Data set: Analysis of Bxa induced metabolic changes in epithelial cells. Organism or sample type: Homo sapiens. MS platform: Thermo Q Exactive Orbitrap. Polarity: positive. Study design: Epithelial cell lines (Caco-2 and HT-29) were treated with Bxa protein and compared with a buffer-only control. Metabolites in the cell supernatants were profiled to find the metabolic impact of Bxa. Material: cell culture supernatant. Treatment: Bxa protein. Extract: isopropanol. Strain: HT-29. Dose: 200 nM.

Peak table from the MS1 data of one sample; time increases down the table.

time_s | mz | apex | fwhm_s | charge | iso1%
310 | 302.071 | 2.0e4 | 17 | - | -
310 | 283.175 | 1.7e5 | 8 | 1 | 12
310 | 540.447 | 2.3e4 | 45 | - | -
310 | 299.118 | 4.6e4 | 7 | - | -
310 | 226.180 | 3.3e4 | 33 | - | -
311 | 307.027 | 5.0e4 | 21 | - | -
311 | 244.191 | 3.7e4 | 35 | - | -
311 | 263.074 | 2.1e5 | 18 | - | -
311 | 570.458 | 4.4e4 | 50 | - | -
311 | 548.504 | 3.6e4 | 26 | - | -
311 | 280.150 | 3.4e4 | 7 | - | -
311 | 436.227 | 2.5e4 | 3 | 1 | 36
311 | 394.353 | 2.1e4 | 42 | - | -
311 | 229.118 | 2.0e4 | 7 | - | -
311 | 366.080 | 2.0e4 | 4 | - | -
312 | 383.116 | 7.5e4 | 26 | - | -
312 | 260.113 | 4.2e4 | 7 | 1 | 14
312 | 309.117 | 2.4e4 | 16 | - | -
313 | 257.074 | 1.5e5 | 7 | - | -
313 | 158.118 | 3.3e4 | 74 | - | -
313 | 100.076 | 4.9e4 | 46 | - | -
313 | 107.070 | 2.0e4 | 55 | - | -
314 | 160.062 | 2.8e4 | 5 | - | -
314 | 368.095 | 6.0e4 | 4 | 1 | 26
315 | 187.079 | 2.1e4 | 16 | - | -
315 | 448.338 | 3.2e4 | 13 | 2 | 46
315 | 116.071 | 3.2e4 | 64 | - | -
315 | 210.058 | 2.3e4 | 56 | - | -
315 | 125.071 | 2.5e4 | 33 | - | -
316 | 384.115 | 6.5e4 | 9 | - | -
316 | 233.063 | 5.7e4 | 9 | - | -
316 | 466.317 | 4.9e4 | 6 | 1 | 27
316 | 374.171 | 2.2e4 | 22 | - | -
317 | 271.093 | 5.2e4 | 6 | 1 | 14
317 | 199.189 | 4.6e4 | 75 | - | -
317 | 455.346 | 2.6e4 | 6 | 2 | 54
317 | 196.170 | 2.2e5 | 45 | - | -
317 | 252.109 | 2.0e4 | 5 | - | -
318 | 229.199 | 2.3e4 | 33 | - | -
318 | 338.212 | 6.6e4 | 3 | 1 | 27
318 | 257.113 | 1.9e5 | 5 | 1 | 12
318 | 576.535 | 6.5e4 | 17 | - | -
318 | 438.379 | 5.0e4 | 48 | - | -
318 | 550.629 | 4.8e4 | 3 | 1 | 39
318 | 236.055 | 2.7e4 | 3 | - | -
318 | 402.243 | 2.3e4 | 3 | 1 | 32
319 | 505.390 | 5.7e4 | 3 | 2 | 57
319 | 198.076 | 2.5e4 | 19 | - | -
319 | 288.119 | 2.6e4 | 9 | - | -
319 | 496.421 | 2.4e4 | 51 | - | -
319 | 391.285 | 2.7e4 | 58 | - | -
320 | 227.175 | 2.5e4 | 4 | - | -
320 | 203.103 | 2.0e4 | 7 | - | -
321 | 113.964 | 1.9e5 | 2 | - | -
321 | 131.930 | 9.9e4 | 2 | - | -
321 | 174.953 | 7.5e4 | 9 | - | -
321 | 154.990 | 4.7e4 | 2 | - | -
321 | 287.889 | 4.4e4 | 1 | - | -
321 | 139.988 | 4.3e4 | 2 | - | -
321 | 149.940 | 4.1e4 | 2 | - | -
321 | 213.960 | 3.8e4 | 16 | - | -
321 | 133.927 | 3.0e4 | 2 | - | -
321 | 277.860 | 2.6e4 | 2 | - | -
321 | 97.969 | 2.6e4 | 11 | - | -
321 | 328.892 | 2.5e4 | 2 | - | -
321 | 144.938 | 2.1e4 | 2 | - | -
321 | 441.832 | 2.0e4 | 10 | - | -
321 | 138.995 | 2.0e4 | 2 | - | -
321 | 228.196 | 1.6e5 | 40 | - | -
321 | 265.004 | 2.4e4 | 43 | - | -
321 | 303.078 | 4.9e4 | 7 | 1 | 16
321 | 282.099 | 4.8e4 | 8 | - | -
321 | 306.081 | 3.2e4 | 6 | - | -
321 | 318.191 | 2.0e4 | 27 | - | -
322 | 371.316 | 4.8e4 | 73 | - | -
322 | 468.390 | 3.0e4 | 48 | - | -
322 | 391.102 | 4.1e4 | 26 | - | -
322 | 273.254 | 3.3e4 | 22 | 1 | 19
322 | 441.330 | 4.2e4 | 8 | - | -
322 | 491.375 | 2.5e4 | 4 | 2 | 53
322 | 166.072 | 2.5e4 | 6 | - | -
323 | 201.984 | 1.5e5 | 2 | - | -
323 | 163.133 | 1.0e5 | 61 | - | -
323 | 399.251 | 7.8e4 | 50 | 1 | 23
323 | 444.309 | 2.1e4 | 10 | - | -
323 | 708.512 | 3.8e4 | 29 | - | -
323 | 577.539 | 3.1e4 | 13 | - | -
323 | 284.099 | 2.7e4 | 6 | - | -
323 | 424.364 | 2.6e4 | 47 | - | -
323 | 392.146 | 2.1e4 | 4 | - | -
324 | 144.982 | 9.5e4 | 27 | - | -
324 | 146.980 | 4.1e4 | 20 | - | -
324 | 400.147 | 2.2e4 | 7 | - | -
324 | 200.972 | 2.4e4 | 44 | - | -
325 | 245.075 | 6.4e4 | 10 | - | -
325 | 118.086 | 4.6e4 | 64 | - | -
325 | 165.113 | 4.4e4 | 43 | - | -
325 | 277.118 | 4.2e4 | 5 | 1 | 15
325 | 393.118 | 3.3e4 | 10 | - | -
325 | 159.969 | 1.1e5 | 17 | - | -
325 | 184.986 | 5.6e4 | 13 | - | -
325 | 287.889 | 3.6e4 | 4 | - | -
325 | 140.962 | 2.3e4 | 11 | - | -
325 | 123.100 | 2.3e4 | 52 | - | -
325 | 186.981 | 2.2e4 | 10 | - | -
326 | 223.988 | 5.6e4 | 40 | - | -
326 | 205.062 | 3.7e4 | 3 | - | -
326 | 139.963 | 2.9e4 | 15 | - | -
326 | 245.948 | 2.2e4 | 11 | - | -
326 | 470.351 | 2.0e4 | 12 | - | -
327 | 550.629 | 3.2e4 | 6 | 1 | 45
327 | 312.130 | 8.6e4 | 5 | 1 | 15
327 | 272.982 | 8.1e4 | 7 | - | -
327 | 152.057 | 3.2e4 | 7 | - | -
327 | 477.359 | 2.5e4 | 4 | 2 | 69
327 | 437.982 | 2.0e4 | 6 | - | -
327 | 527.403 | 6.6e4 | 3 | 2 | 57
328 | 283.011 | 9.6e4 | 9 | - | -
329 | 475.238 | 2.1e4 | 2 | - | -
329 | 189.094 | 1.7e5 | 10 | - | -
329 | 207.072 | 7.3e4 | 18 | 1 | 8
329 | 204.087 | 7.2e4 | 7 | - | -
329 | 334.112 | 2.1e4 | 5 | - | -
330 | 387.148 | 3.6e4 | 9 | 1 | 15
330 | 274.979 | 2.1e4 | 7 | - | -
330 | 426.159 | 2.0e4 | 9 | - | -
330 | 155.054 | 4.1e4 | 4 | - | -
330 | 395.133 | 2.9e4 | 10 | - | -
330 | 183.086 | 2.4e4 | 9 | - | -
331 | 248.064 | 1.5e5 | 4 | 1 | 11
331 | 454.184 | 8.1e4 | 3 | 1 | 41
331 | 221.042 | 2.9e4 | 10 | - | -
331 | 451.158 | 2.2e4 | 3 | - | -
331 | 204.087 | 8.1e4 | 6 | - | -
331 | 222.097 | 6.6e4 | 7 | - | -
331 | 112.050 | 4.6e4 | 5 | - | -
331 | 274.983 | 2.3e4 | 14 | - | -
332 | 776.559 | 4.6e4 | 3 | 1 | 53
332 | 380.165 | 1.1e5 | 3 | 1 | 30
332 | 186.076 | 3.8e4 | 9 | - | -
332 | 463.343 | 3.2e4 | 6 | 2 | 49
332 | 513.388 | 3.0e4 | 3 | 2 | 52
333 | 752.559 | 6.4e4 | 3 | 1 | 53
333 | 267.155 | 4.2e4 | 7 | - | -
333 | 748.528 | 8.9e4 | 3 | 1 | 45
333 | 327.202 | 2.8e4 | 7 | - | -
333 | 260.053 | 2.1e4 | 6 | - | -
333 | 778.575 | 2.0e4 | 3 | 1 | 50
334 | 344.228 | 1.7e5 | 7 | 1 | 16
334 | 420.200 | 8.5e4 | 3 | 1 | 25
334 | 296.046 | 4.5e4 | 24 | - | -
334 | 750.543 | 5.6e4 | 4 | 1 | 52
334 | 652.516 | 4.6e4 | 5 | 1 | 58
334 | 196.170 | 2.1e5 | 39 | - | -
334 | 724.528 | 1.2e5 | 3 | 1 | 46
334 | 792.554 | 2.6e4 | 3 | 1 | 39
335 | 722.513 | 4.1e4 | 3 | 1 | 52
335 | 276.108 | 2.1e4 | 7 | - | -
335 | 238.059 | 7.7e4 | 6 | - | -
335 | 280.044 | 4.3e4 | 5 | - | -
335 | 245.161 | 3.4e4 | 4 | - | -
335 | 298.090 | 2.2e4 | 6 | - | -
335 | 768.554 | 9.4e4 | 3 | 1 | 47
335 | 421.181 | 8.2e4 | 4 | 1 | 17
335 | 404.164 | 4.9e4 | 6 | 1 | 17
335 | 766.539 | 4.4e4 | 3 | 1 | 52
335 | 443.175 | 3.2e4 | 5 | - | -
335 | 206.111 | 2.9e4 | 4 | - | -
335 | 479.140 | 2.4e4 | 3 | - | -
336 | 394.181 | 7.9e4 | 3 | 1 | 27
336 | 242.284 | 6.9e4 | 6 | 1 | 24
336 | 155.081 | 4.8e4 | 4 | - | -
336 | 223.082 | 2.8e4 | 5 | - | -
336 | 136.062 | 2.0e5 | 4 | 1 | 6
337 | 392.316 | 4.6e4 | 6 | 1 | 29
337 | 499.372 | 2.8e4 | 3 | 2 | 58
337 | 205.074 | 2.5e4 | 8 | - | -
337 | 353.084 | 8.3e4 | 21 | - | -
337 | 549.417 | 6.2e4 | 3 | 2 | 67
337 | 367.238 | 1.1e5 | 4 | 1 | 27
338 | 346.180 | 4.5e4 | 3 | 1 | 23
338 | 400.147 | 3.7e4 | 7 | - | -
338 | 494.812 | 1.7e5 | 1 | - | -
338 | 124.087 | 1.0e5 | 34 | - | -
338 | 471.796 | 5.8e4 | 1 | - | -
338 | 702.543 | 4.5e4 | 3 | 1 | 43
338 | 303.884 | 4.4e4 | 1 | - | -
338 | 490.818 | 4.1e4 | 3 | - | -
338 | 453.786 | 3.5e4 | 2 | - | -
338 | 492.817 | 3.4e4 | 3 | - | -
338 | 299.889 | 2.4e4 | 5 | - | -
338 | 218.114 | 2.2e4 | 2 | - | -
339 | 744.554 | 7.3e4 | 3 | 1 | 56
339 | 746.569 | 3.8e4 | 3 | 1 | 48
340 | 368.259 | 1.4e5 | 3 | 1 | 24
340 | 335.095 | 7.9e4 | 9 | 1 | 12
340 | 250.178 | 3.7e4 | 12 | - | -
340 | 316.285 | 5.4e4 | 11 | - | -
340 | 444.153 | 2.9e4 | 8 | - | -
341 | 205.064 | 2.5e4 | 6 | - | -
341 | 486.111 | 3.9e4 | 6 | - | -
341 | 716.523 | 2.4e4 | 3 | 1 | 59
341 | 293.101 | 2.0e4 | 4 | - | -
341 | 295.094 | 1.6e5 | 8 | 1 | 14
341 | 277.090 | 1.4e5 | 6 | 1 | 11
341 | 718.538 | 5.6e4 | 2 | 1 | 38
341 | 535.401 | 2.9e4 | 4 | 2 | 52
342 | 314.086 | 8.4e4 | 4 | 1 | 17
342 | 332.331 | 4.8e4 | 5 | 1 | 25
342 | 356.093 | 3.9e4 | 4 | - | -
342 | 266.173 | 3.0e4 | 23 | - | -
342 | 205.063 | 2.8e4 | 11 | - | -
342 | 160.062 | 2.4e4 | 4 | - | -
342 | 413.142 | 2.4e4 | 10 | - | -
342 | 272.295 | 1.1e5 | 11 | 1 | 19
342 | 375.066 | 4.4e4 | 16 | 1 | 15
342 | 205.074 | 2.0e4 | 8 | - | -
343 | 334.311 | 3.8e4 | 5 | - | -
343 | 420.348 | 2.8e4 | 5 | 1 | 28
343 | 267.098 | 2.4e4 | 9 | - | -
343 | 260.165 | 2.2e4 | 4 | - | -
343 | 313.105 | 2.0e4 | 9 | - | -
343 | 408.112 | 4.0e4 | 11 | 1 | 16
343 | 113.964 | 1.3e5 | 1 | - | -
343 | 184.986 | 5.2e4 | 2 | - | -
343 | 139.988 | 4.4e4 | 2 | - | -
343 | 174.953 | 3.0e4 | 2 | - | -
344 | 182.985 | 1.7e5 | 2 | - | -
344 | 172.956 | 1.0e5 | 2 | - | -
344 | 271.001 | 9.1e4 | 2 | - | -
344 | 159.969 | 8.0e4 | 2 | - | -
344 | 89.507 | 7.5e4 | 2 | - | -
344 | 272.982 | 6.1e4 | 2 | - | -
344 | 131.930 | 4.5e4 | 1 | - | -
344 | 283.011 | 3.1e4 | 2 | - | -
344 | 262.970 | 2.7e4 | 2 | - | -
344 | 98.512 | 2.1e4 | 2 | - | -
344 | 97.969 | 2.0e4 | 3 | - | -
344 | 192.052 | 2.7e4 | 10 | - | -
344 | 316.309 | 2.5e4 | 2 | - | -
344 | 304.300 | 3.7e4 | 5 | 1 | 23
344 | 288.280 | 3.7e4 | 2 | - | -
344 | 619.860 | 3.1e4 | 3 | - | -
345 | 374.327 | 3.0e4 | 13 | - | -
345 | 289.080 | 2.9e4 | 10 | 1 | 17
345 | 392.316 | 6.8e4 | 6 | 1 | 27
345 | 302.124 | 5.4e4 | 11 | - | -
345 | 288.299 | 3.9e4 | 6 | - | -
345 | 590.313 | 3.1e4 | 3 | 1 | 23
345 | 214.034 | 2.3e4 | 11 | - | -
345 | 688.219 | 2.1e4 | 6 | - | -
345 | 288.298 | 2.1e4 | 3 | - | -
345 | 494.812 | 2.0e5 | 2 | 1 | 11
345 | 471.796 | 6.3e4 | 2 | - | -
345 | 303.884 | 5.4e4 | 2 | - | -
345 | 89.507 | 5.2e4 | 2 | - | -
345 | 536.823 | 4.7e4 | 2 | - | -
345 | 571.430 | 4.5e4 | 3 | 2 | 69
345 | 453.786 | 4.1e4 | 2 | - | -
345 | 245.267 | 3.9e4 | 12 | - | -
345 | 492.817 | 3.8e4 | 2 | - | -
345 | 582.828 | 3.3e4 | 3 | - | -
345 | 490.818 | 3.2e4 | 2 | - | -
345 | 174.953 | 2.3e4 | 2 | - | -
345 | 299.889 | 2.3e4 | 5 | - | -
345 | 140.962 | 2.0e4 | 6 | - | -
346 | 113.964 | 8.6e4 | 1 | - | -
346 | 131.930 | 2.6e4 | 2 | - | -
346 | 262.970 | 2.2e4 | 3 | - | -
346 | 521.385 | 2.0e4 | 3 | 2 | 67
346 | 404.172 | 3.3e4 | 2 | 1 | 22
346 | 394.299 | 2.9e4 | 8 | - | -
347 | 354.243 | 6.2e4 | 3 | 1 | 28
347 | 687.216 | 5.5e4 | 6 | - | -
347 | 321.144 | 2.0e4 | 3 | - | -
347 | 299.162 | 3.5e4 | 3 | - | -
347 | 346.180 | 2.2e4 | 3 | - | -
348 | 84.044 | 1.6e5 | 15 | - | -
348 | 186.222 | 2.7e4 | 9 | - | -
348 | 276.232 | 2.1e4 | 6 | - | -
348 | 288.280 | 7.5e4 | 4 | - | -
348 | 314.306 | 2.9e4 | 9 | - | -
348 | 288.274 | 2.3e4 | 2 | - | -
349 | 392.184 | 2.4e4 | 3 | 1 | 40
349 | 368.426 | 6.5e4 | 4 | 1 | 29
349 | 557.414 | 2.1e4 | 3 | 2 | 46
350 | 229.975 | 2.1e5 | 2 | 1 | 7
350 | 271.001 | 8.2e4 | 2 | - | -
350 | 260.973 | 8.2e4 | 2 | - | -
350 | 313.012 | 3.6e4 | 4 | - | -
350 | 334.994 | 2.4e4 | 3 | - | -
350 | 122.096 | 1.9e5 | 5 | - | -
350 | 158.027 | 1.2e5 | 2 | - | -
350 | 426.082 | 2.9e4 | 11 | - | -
350 | 777.694 | 2.1e4 | 3 | - | -
351 | 144.982 | 9.4e4 | 4 | - | -
351 | 280.091 | 7.7e4 | 4 | 1 | 12
351 | 72.072 | 2.2e4 | 13 | - | -
351 | 366.267 | 7.4e4 | 11 | - | -
351 | 225.139 | 2.2e4 | 5 | - | -
352 | 260.165 | 2.3e4 | 8 | 1 | 24
352 | 388.255 | 8.3e4 | 6 | 1 | 19
352 | 182.985 | 6.0e4 | 1 | - | -
352 | 271.001 | 4.9e4 | 2 | - | -
352 | 113.964 | 3.7e4 | 1 | - | -
353 | 286.274 | 7.5e4 | 8 | - | -
353 | 280.191 | 7.1e4 | 12 | - | -
353 | 540.317 | 4.7e4 | 5 | 1 | 34
353 | 140.082 | 2.7e4 | 5 | - | -
353 | 269.021 | 2.0e4 | 4 | - | -
354 | 236.165 | 1.9e5 | 3 | 1 | 12
354 | 122.096 | 1.8e5 | 2 | - | -
354 | 170.081 | 9.9e4 | 7 | - | -
354 | 258.279 | 5.5e4 | 5 | 1 | 18
354 | 593.443 | 4.2e4 | 3 | 2 | 88
354 | 476.063 | 2.5e4 | 8 | - | -
354 | 174.014 | 1.3e5 | 13 | - | -
354 | 158.027 | 1.1e5 | 4 | - | -
354 | 360.196 | 9.0e4 | 3 | 1 | 25
354 | 543.398 | 2.0e4 | 3 | 2 | 68
355 | 288.299 | 7.6e4 | 6 | - | -
355 | 74.096 | 4.4e4 | 66 | - | -
355 | 184.072 | 2.0e4 | 4 | - | -
355 | 303.057 | 1.0e5 | 12 | - | -
355 | 200.237 | 2.8e4 | 5 | - | -
355 | 312.363 | 2.0e4 | 4 | - | -
355 | 170.081 | 1.3e5 | 2 | - | -
355 | 325.039 | 9.8e4 | 9 | 1 | 11
355 | 388.158 | 5.4e4 | 4 | 1 | 21
355 | 375.919 | 2.3e4 | 9 | - | -
356 | 122.096 | 1.9e5 | 3 | - | -
356 | 170.092 | 1.0e5 | 3 | 1 | 7
356 | 246.095 | 8.7e4 | 5 | 1 | 9
356 | 304.285 | 8.1e4 | 18 | 1 | 19
356 | 397.081 | 3.3e4 | 6 | - | -
356 | 235.079 | 1.1e5 | 7 | 1 | 9
356 | 213.139 | 7.9e4 | 4 | - | -
356 | 324.138 | 6.3e4 | 3 | 1 | 19
356 | 195.036 | 2.6e4 | 24 | - | -
356 | 288.275 | 2.5e4 | 3 | - | -
356 | 333.320 | 2.2e4 | 11 | - | -
356 | 272.295 | 9.8e4 | 5 | 1 | 17
356 | 331.109 | 8.7e4 | 9 | 1 | 18
356 | 288.302 | 3.9e4 | 8 | 1 | 32
356 | 225.160 | 3.8e4 | 11 | - | -
356 | 430.390 | 3.6e4 | 4 | 1 | 31
356 | 307.111 | 3.4e4 | 3 | 1 | 22
356 | 187.999 | 2.0e4 | 5 | - | -
356 | 177.102 | 2.0e4 | 3 | - | -
357 | 326.212 | 1.6e5 | 3 | 1 | 21
357 | 121.966 | 1.1e5 | 3 | - | -
357 | 360.348 | 3.2e4 | 13 | - | -
357 | 458.883 | 2.5e4 | 4 | - | -
357 | 332.316 | 1.1e5 | 12 | - | -
357 | 273.160 | 4.9e4 | 3 | - | -
357 | 456.885 | 2.3e4 | 5 | - | -
357 | 390.170 | 2.0e4 | 2 | - | -
357 | 130.159 | 1.8e5 | 10 | - | -
357 | 375.099 | 1.3e5 | 9 | 1 | 17
357 | 277.090 | 1.1e5 | 3 | 1 | 10
357 | 353.937 | 5.8e4 | 5 | - | -
358 | 230.248 | 9.9e4 | 4 | 1 | 15
358 | 186.222 | 3.2e4 | 4 | - | -
358 | 355.935 | 2.3e4 | 4 | - | -
358 | 141.959 | 1.9e5 | 2 | - | -
358 | 122.096 | 1.6e5 | 1 | - | -
358 | 182.985 | 7.5e4 | 2 | - | -
358 | 284.332 | 6.5e4 | 4 | 1 | 24
358 | 288.124 | 6.0e4 | 3 | 1 | 15
358 | 113.964 | 5.2e4 | 2 | - | -
358 | 172.956 | 3.9e4 | 1 | - | -
358 | 159.969 | 3.7e4 | 2 | - | -
358 | 89.507 | 2.9e4 | 1 | - | -
358 | 139.988 | 2.6e4 | 2 | - | -
358 | 516.131 | 5.9e4 | 3 | 1 | 19
358 | 494.812 | 4.7e4 | 2 | - | -
358 | 236.939 | 3.7e4 | 5 | - | -
358 | 303.884 | 3.7e4 | 4 | - | -
358 | 266.075 | 3.1e4 | 3 | - | -
359 | 262.038 | 1.6e5 | 4 | 1 | 8
359 | 182.081 | 3.2e4 | 4 | - | -
359 | 152.071 | 2.1e4 | 9 | - | -
359 | 170.081 | 1.3e5 | 4 | - | -
359 | 127.039 | 1.3e5 | 1 | - | -
359 | 220.069 | 3.2e4 | 3 | - | -
359 | 245.267 | 3.1e4 | 4 | - | -
359 | 608.192 | 2.5e4 | 2 | - | -
359 | 402.358 | 2.5e4 | 5 | - | -
359 | 423.065 | 2.5e4 | 2 | - | -
359 | 365.117 | 2.3e4 | 2 | - | -
359 | 383.197 | 2.0e4 | 4 | 1 | 34
359 | 122.096 | 1.6e5 | 16 | - | -
359 | 121.966 | 1.5e5 | 3 | - | -
359 | 316.311 | 2.9e4 | 3 | - | -
359 | 765.181 | 2.9e4 | 2 | 1 | 31
360 | 457.090 | 9.2e4 | 4 | 1 | 16
360 | 318.328 | 6.7e4 | 4 | - | -
360 | 365.092 | 4.9e4 | 7 | - | -
360 | 316.332 | 2.6e4 | 4 | - | -
360 | 365.088 | 2.0e4 | 9 | - | -
